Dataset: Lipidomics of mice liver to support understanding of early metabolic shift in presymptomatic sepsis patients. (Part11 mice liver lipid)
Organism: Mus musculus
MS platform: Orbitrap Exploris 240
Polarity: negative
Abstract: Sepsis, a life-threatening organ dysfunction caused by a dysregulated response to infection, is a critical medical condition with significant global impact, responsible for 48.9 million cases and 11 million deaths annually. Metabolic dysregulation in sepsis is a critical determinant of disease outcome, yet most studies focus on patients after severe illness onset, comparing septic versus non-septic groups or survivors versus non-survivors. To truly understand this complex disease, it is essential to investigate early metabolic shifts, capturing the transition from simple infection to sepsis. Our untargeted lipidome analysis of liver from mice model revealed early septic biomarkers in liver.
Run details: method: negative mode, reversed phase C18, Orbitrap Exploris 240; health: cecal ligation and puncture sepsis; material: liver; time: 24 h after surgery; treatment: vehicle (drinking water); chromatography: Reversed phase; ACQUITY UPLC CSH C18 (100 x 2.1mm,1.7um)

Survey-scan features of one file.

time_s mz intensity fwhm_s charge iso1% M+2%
266 767.988 3.2e5 5 1 45 21
266 755.962 2.6e5 4 1 49 50
266 753.964 2.2e5 4 1 54 -
266 815.972 9.9e4 4 1 56 -
266 780.042 9.1e4 3 1 40 33
266 784.049 8.9e4 3 - - -
266 813.975 8.7e4 5 1 71 -
266 593.122 8.5e4 4 1 50 34
266 786.999 7.9e4 3 1 62 87
266 639.128 7.8e4 4 1 54 45
266 799.101 7.5e4 4 1 46 -
266 209.834 6.5e4 41 - - -
266 824.004 6.5e4 4 - - -
266 805.077 1.2e5 4 1 70 49
266 769.148 1.1e5 4 1 64 49
266 788.073 9.8e4 4 1 47 72
266 739.012 6.7e4 4 - - -
266 201.071 6.7e4 11 - - -
266 768.073 6.5e4 5 1 53 -
266 722.050 6.5e4 4 - - -
267 695.130 1.7e5 5 1 51 32
269 574.451 7.8e4 4 1 36 -
270 346.177 1.6e5 4 1 19 -
270 618.477 1.5e5 5 1 45 -
274 352.853 3.2e5 4 - - -
274 219.845 3.0e5 56 - - -
274 235.926 2.6e5 3 - - -
274 207.837 2.2e5 41 - - -
274 205.840 2.1e5 41 - - -
274 239.949 1.3e5 3 - - -
274 255.822 1.0e5 56 - - -
274 217.866 8.0e4 55 - - -
274 242.898 6.6e4 54 - - -
277 829.134 1.1e5 6 1 67 58
278 618.477 6.4e4 5 1 36 -
279 855.502 7.7e4 5 1 64 -
280 881.518 1.4e5 5 1 51 15
282 695.130 8.2e4 3 - - -
283 888.133 2.9e5 5 - - -
283 849.160 1.6e5 6 - - -
283 932.075 1.4e5 6 1 83 -
283 930.073 1.1e5 7 - - -
283 368.889 8.6e4 101 - - -
284 941.146 3.1e5 8 1 94 74
284 906.063 2.8e5 7 - - -
284 201.071 2.6e5 5 - - -
284 871.184 2.1e5 5 1 82 -
284 943.069 1.7e5 5 - - -
284 915.190 1.7e5 5 1 63 -
284 889.174 1.7e5 7 - - -
284 923.027 1.3e5 7 - - -
284 321.904 1.3e5 45 - - -
284 430.860 1.1e5 7 - - -
284 446.906 1.0e5 38 - - -
285 845.164 3.6e5 7 1 67 99
285 918.031 3.6e5 6 1 58 109
285 830.192 3.2e5 4 1 82 34
285 829.193 3.2e5 5 - - -
285 944.065 2.9e5 5 1 57 48
285 683.437 2.0e5 4 1 49 -
285 297.047 1.6e5 5 - - -
285 924.025 1.3e5 6 - - -
285 839.171 1.2e5 3 - - -
285 900.079 1.2e5 5 - - -
285 446.845 1.2e5 6 - - -
285 847.087 1.2e5 6 - - -
285 227.497 1.0e5 4 - - -
285 300.902 9.1e4 23 - - -
285 952.095 8.9e4 5 - - -
285 227.492 8.6e4 6 - - -
285 384.874 7.9e4 7 - - -
285 917.167 3.7e5 6 1 75 55
285 225.025 3.2e5 5 - - -
285 886.134 3.1e5 7 1 83 -
285 203.074 1.9e5 5 - - -
285 917.080 1.7e5 5 - - -
285 889.128 1.7e5 5 - - -
285 872.544 1.6e5 5 1 50 -
285 880.059 1.4e5 6 1 68 -
285 929.072 1.3e5 6 - - -
285 864.192 1.3e5 5 - - -
285 498.848 1.1e5 11 - - -
285 863.130 1.0e5 7 - - -
286 907.059 3.6e5 7 1 67 66
286 378.918 2.8e5 138 - - -
286 942.068 2.4e5 6 - - -
286 848.163 2.3e5 6 - - -
286 922.027 2.2e5 7 - - -
286 931.074 1.5e5 5 - - -
286 928.073 1.3e5 6 - - -
286 891.170 1.1e5 7 - - -
286 322.887 9.6e4 7 - - -
286 424.911 7.8e4 36 - - -
287 905.063 3.2e5 7 - - -
287 576.863 1.4e5 158 - - -
288 560.819 7.0e4 16 - - -
288 700.804 6.2e4 52 - - -
289 356.923 6.4e4 77 - - -
289 857.518 1.2e5 5 1 49 -
291 819.517 4.1e5 6 1 49 15
291 695.130 9.3e4 5 1 61 41
292 407.295 6.6e4 5 - - -
294 905.979 7.6e4 5 1 85 67
295 916.007 3.3e5 5 1 62 47
295 914.010 2.5e5 5 1 76 -
295 877.116 1.8e5 5 1 70 72
295 779.115 1.2e5 5 1 70 98
295 924.038 1.1e5 5 1 85 94
295 857.132 9.7e4 5 1 71 59
295 799.141 7.8e4 5 1 52 50
295 806.135 6.8e4 4 1 57 46
301 922.560 1.0e5 5 1 67 -
301 681.422 9.4e4 5 1 45 -
301 784.492 1.3e5 5 1 48 17
304 848.544 3.9e5 7 1 50 18
307 588.467 1.6e5 6 1 37 -
308 714.054 2.5e5 5 1 61 65
308 795.518 1.2e5 5 1 63 -
308 708.021 1.1e5 5 1 47 -
308 662.083 7.4e4 5 1 38 -
309 667.135 3.5e5 5 1 48 38
309 724.082 7.2e4 5 - - -
309 695.995 6.6e4 5 1 65 52
309 709.182 6.6e4 5 1 56 40
309 704.026 3.4e5 5 1 44 84
309 409.311 9.3e4 5 1 36 -
310 822.529 2.3e5 7 1 48 -
311 798.528 1.1e5 17 1 63 -
315 892.531 1.4e5 7 1 61 -
315 203.087 1.8e5 8 - - -
315 698.411 7.1e4 6 - - -
315 814.514 6.4e4 5 - - -
316 203.074 9.2e4 9 - - -
316 954.500 7.9e4 5 - - -
316 220.814 6.7e4 16 - - -
316 960.517 6.4e4 4 - - -
317 831.112 2.2e5 5 1 79 68
317 681.422 2.0e5 5 1 43 -
317 888.060 1.4e5 6 1 63 71
317 815.139 8.5e4 5 - - -
317 909.088 7.0e4 3 - - -
317 305.917 6.9e4 11 - - -
317 868.003 3.1e5 5 1 68 108
317 802.121 2.0e5 5 1 77 75
317 789.144 1.7e5 5 1 60 61
317 671.392 7.6e4 5 - - -
317 259.816 6.6e4 17 - - -
317 299.866 6.5e4 8 - - -
318 833.034 1.3e5 5 1 68 95
318 816.141 8.5e4 6 1 55 -
318 259.934 7.9e4 113 - - -
318 632.492 7.7e4 6 1 39 -
318 310.870 7.5e4 7 - - -
318 362.873 6.8e4 17 - - -
318 628.805 6.3e4 9 - - -
318 203.082 1.1e5 8 - - -
318 201.071 1.0e5 9 - - -
318 209.834 7.6e4 40 - - -
318 218.817 6.6e4 19 - - -
319 771.518 2.3e5 7 1 50 -
319 205.840 2.2e5 42 - - -
320 828.479 2.2e5 6 1 43 -
320 890.450 1.3e5 6 1 56 -
320 916.531 1.0e5 13 - - -
320 907.535 8.6e4 6 1 54 -
320 896.466 8.4e4 6 1 40 -
320 834.508 6.8e4 7 1 61 -
321 958.436 8.3e4 6 1 56 -
322 966.547 7.4e4 7 1 74 -
323 469.781 2.4e5 6 - - -
323 249.978 2.4e5 3 1 11 -
323 235.926 2.1e5 5 - - -
323 215.868 2.1e5 13 - - -
323 200.859 1.5e5 6 - - -
323 352.854 1.4e5 7 - - -
323 239.949 1.4e5 3 - - -
323 225.897 1.3e5 3 - - -
323 229.921 1.0e5 14 - - -
324 760.492 2.0e5 7 1 51 15
324 832.099 1.3e5 5 1 73 80
324 785.180 1.0e5 5 1 76 65
324 957.150 6.9e4 5 1 88 46
324 956.151 6.6e4 6 - - -
324 822.070 2.7e5 5 1 59 99
324 893.155 2.1e5 5 1 86 73
324 1009.128 1.1e5 5 1 95 77
324 814.040 9.9e4 4 1 57 46
324 931.130 9.2e4 5 1 52 42
324 1007.147 8.4e4 5 1 81 -
324 803.105 6.6e4 6 1 73 57
327 832.513 1.2e5 9 1 64 -
330 1123.450 7.9e4 7 1 68 -
330 734.476 1.8e5 5 1 40 -
331 987.475 3.1e5 6 1 44 18
331 993.492 2.0e5 5 1 58 -
331 1055.463 2.0e5 5 1 57 20
331 973.487 1.1e5 5 1 52 -
331 915.476 9.9e4 6 1 49 42
331 888.061 7.9e4 6 1 70 58
331 789.145 7.5e4 4 1 65 33
331 977.463 7.2e4 7 - - -
331 942.491 6.7e4 6 1 34 -
331 1191.435 6.3e4 4 1 54 -
332 857.132 3.5e5 5 1 69 -
332 779.115 2.6e5 5 1 59 91
332 806.135 2.1e5 5 1 63 54
332 798.528 1.9e5 7 1 52 14
332 955.484 7.9e4 6 1 54 -
332 1061.479 6.7e4 5 - - -
332 870.001 8.9e4 6 1 56 58
332 833.034 6.7e4 4 1 44 68
332 802.122 6.4e4 5 1 70 -
333 878.032 2.0e5 5 1 74 104
333 868.003 7.9e4 5 1 55 -
336 308.907 7.1e4 76 - - -
336 736.492 3.9e5 7 1 51 15
338 222.985 6.3e4 10 - - -
339 1010.534 1.9e5 6 1 54 -
339 1010.126 1.9e5 6 1 74 41
339 1009.128 1.8e5 7 - - -
339 1007.148 1.5e5 6 1 102 -
339 929.132 9.1e4 8 - - -
339 891.550 7.9e4 6 - - -
339 1062.483 7.1e4 5 - - -
340 893.155 4.1e5 5 1 88 83
340 1004.518 3.2e5 7 1 60 17
340 607.328 2.1e5 11 1 36 -
340 864.531 2.0e5 6 1 62 45
340 1072.505 2.0e5 6 1 54 28
340 932.519 1.2e5 5 1 38 42
340 931.130 1.1e5 6 1 61 45
340 804.106 1.0e5 6 - - -
340 957.151 1.0e5 5 1 77 59
340 1140.494 9.5e4 6 1 53 -
340 927.525 7.8e4 6 - - -
340 958.522 7.0e4 7 1 79 44
340 1134.476 6.9e4 5 1 49 -
340 1078.524 6.4e4 6 - - -
340 951.521 3.0e5 6 1 58 -
340 502.137 1.4e5 24 1 20 -
340 494.106 1.2e5 35 - - -
340 866.450 1.1e5 6 1 51 -
340 263.889 1.1e5 22 - - -
340 203.074 1.1e5 8 - - -
340 956.150 1.0e5 6 - - -
340 805.105 9.5e4 5 - - -
340 512.166 9.4e4 6 - - -
340 491.359 8.9e4 8 1 34 -
340 274.960 8.2e4 11 - - -
340 981.501 6.7e4 5 - - -
340 872.466 6.3e4 7 - - -
340 326.188 6.3e4 9 - - -
341 1013.491 1.9e5 6 1 57 21
341 804.479 1.5e5 7 1 45 -
341 1081.477 1.4e5 6 1 47 -
341 1000.506 8.7e4 7 1 42 -
341 999.504 7.6e4 5 - - -
341 941.492 7.1e4 6 - - -
342 1019.506 1.2e5 6 1 45 -
342 934.437 6.5e4 6 1 71 -
342 219.845 4.2e5 77 - - -
342 221.842 3.2e5 77 - - -
342 901.505 1.5e5 5 1 49 -
342 225.897 1.2e5 5 - - -
342 239.949 1.1e5 5 - - -
342 212.911 1.0e5 3 - - -
342 201.071 1.0e5 9 - - -
342 492.109 1.0e5 29 - - -
342 203.082 8.8e4 8 - - -
342 223.840 8.2e4 20 - - -
342 963.476 6.8e4 5 - - -
342 789.144 6.6e4 4 - - -
342 790.145 6.3e4 5 1 67 -
343 810.507 2.4e5 6 1 46 -
343 828.479 1.1e5 13 1 58 -
343 857.132 1.0e5 6 - - -
343 892.532 9.4e4 11 1 51 -
343 1022.490 6.6e4 9 - - -
343 859.108 8.8e4 4 - - -
343 890.450 6.3e4 13 - - -
344 829.115 2.7e5 6 1 75 70
345 842.515 8.5e4 7 1 45 -
345 863.163 8.5e4 5 1 78 68
345 838.011 7.3e4 5 - - -
347 848.544 4.2e5 7 1 53 -
348 803.106 1.6e5 7 1 74 -
348 956.151 8.4e4 6 1 90 86
349 894.156 3.6e5 7 1 83 47
349 1009.124 3.2e5 7 1 94 79
349 1007.148 1.3e5 9 1 97 -
349 929.132 9.9e4 7 1 77 90
349 933.128 6.3e4 8 - - -
349 893.155 3.8e5 7 - - -
349 249.978 2.5e5 3 - - -
349 808.513 2.2e5 9 1 51 -
349 352.853 1.3e5 5 - - -
349 1028.050 1.2e5 5 1 75 102
349 242.898 6.6e4 11 - - -
350 733.549 1.2e5 7 1 52 -
350 805.104 1.1e5 7 1 49 -
351 769.148 3.1e5 6 1 64 52
351 780.041 7.5e4 5 - - -
352 885.541 7.6e4 7 - - -
353 927.522 8.0e4 6 1 66 -
353 989.491 6.9e4 4 1 33 -
355 836.544 3.4e5 8 1 51 18
357 870.001 1.9e5 6 1 64 50
357 257.819 1.4e5 75 - - -
357 832.113 8.3e4 7 - - -
357 909.090 6.5e4 5 1 86 46
357 806.135 2.5e5 6 1 69 55
357 878.032 2.4e5 5 1 72 87
357 868.003 1.5e5 6 1 77 -
357 802.122 9.8e4 6 1 72 -
357 831.112 9.3e4 7 - - -
358 833.111 7.9e4 6 1 60 -
358 231.917 6.6e4 34 - - -
359 261.892 1.2e5 49 - - -
359 303.939 6.9e4 20 - - -
361 255.822 1.6e5 74 - - -
362 254.957 1.7e5 40 - - -
362 217.866 1.1e5 31 - - -
362 274.960 9.3e4 9 - - -
362 504.134 8.1e4 9 - - -
362 1110.478 7.8e4 3 - - -
362 246.965 6.9e4 9 - - -
363 986.533 2.6e5 6 1 50 -
363 204.974 2.5e5 13 - - -
363 252.997 2.4e5 10 - - -
363 228.960 1.9e5 9 - - -
363 271.007 1.6e5 10 - - -
363 916.465 1.5e5 9 1 65 -
363 955.507 1.0e5 6 - - -
363 984.452 1.0e5 7 1 63 -
363 465.247 9.9e4 4 - - -
363 348.984 8.7e4 5 - - -
363 253.960 7.0e4 3 - - -
363 980.518 3.4e5 6 1 59 24
363 854.494 2.5e5 7 1 51 -
363 841.535 1.6e5 8 1 59 -
363 902.522 1.3e5 7 - - -
363 922.482 1.3e5 5 1 56 -
363 565.281 1.2e5 11 - - -
363 900.575 1.1e5 7 1 66 -
363 1116.493 9.1e4 6 - - -
364 892.532 4.1e5 7 1 55 -
364 612.133 3.8e5 5 1 53 25
364 790.515 1.5e5 7 1 61 52
364 239.949 1.2e5 5 - - -
364 313.054 1.0e5 19 - - -
364 211.949 8.2e4 5 - - -
364 512.166 7.8e4 10 - - -
364 866.069 7.8e4 3 - - -
364 212.947 7.2e4 6 - - -
365 719.149 3.4e5 5 1 54 65
365 954.502 2.4e5 7 - - -
365 1048.504 2.3e5 8 - - -
365 828.562 2.1e5 5 - - -
365 593.122 2.0e5 7 1 41 45
365 201.071 1.8e5 9 - - -
365 840.530 1.7e5 9 - - -
365 777.507 1.5e5 8 1 64 -
365 960.520 1.3e5 6 - - -
365 852.510 1.3e5 7 - - -
365 818.152 1.2e5 5 - - -
365 908.515 1.1e5 6 1 73 -
365 229.874 1.0e5 13 - - -
365 938.525 9.4e4 5 - - -
365 999.492 9.2e4 6 - - -
365 865.071 8.7e4 4 - - -
365 964.539 8.2e4 5 1 80 -
365 683.173 7.8e4 3 - - -
365 300.013 6.7e4 7 - - -
365 543.224 6.3e4 7 - - -
365 746.169 3.5e5 5 1 61 -
365 203.082 2.3e5 6 - - -
365 1022.489 1.6e5 8 - - -
365 817.152 1.3e5 6 - - -
365 814.516 1.3e5 6 - - -
365 1152.447 7.9e4 5 - - -
366 930.502 2.5e5 8 1 60 -
366 862.559 2.0e5 10 1 54 -
366 1005.093 1.7e5 8 - - -
366 1007.093 1.6e5 6 - - -
366 1103.140 1.5e5 7 - - -
366 820.513 1.1e5 6 - - -
366 867.549 9.9e4 7 - - -
366 1134.468 9.1e4 5 - - -
367 998.489 1.8e5 10 - - -
367 1019.084 1.8e5 8 - - -
367 936.519 1.6e5 8 1 60 -
367 1004.093 1.5e5 8 - - -
367 965.110 1.4e5 5 - - -
367 1105.142 1.4e5 8 - - -
367 1002.090 1.3e5 7 1 92 -
367 1028.114 1.1e5 4 - - -
367 1027.116 1.0e5 6 - - -
367 999.097 9.5e4 7 - - -
367 227.495 8.2e4 9 - - -
367 989.208 2.5e5 6 1 74 -
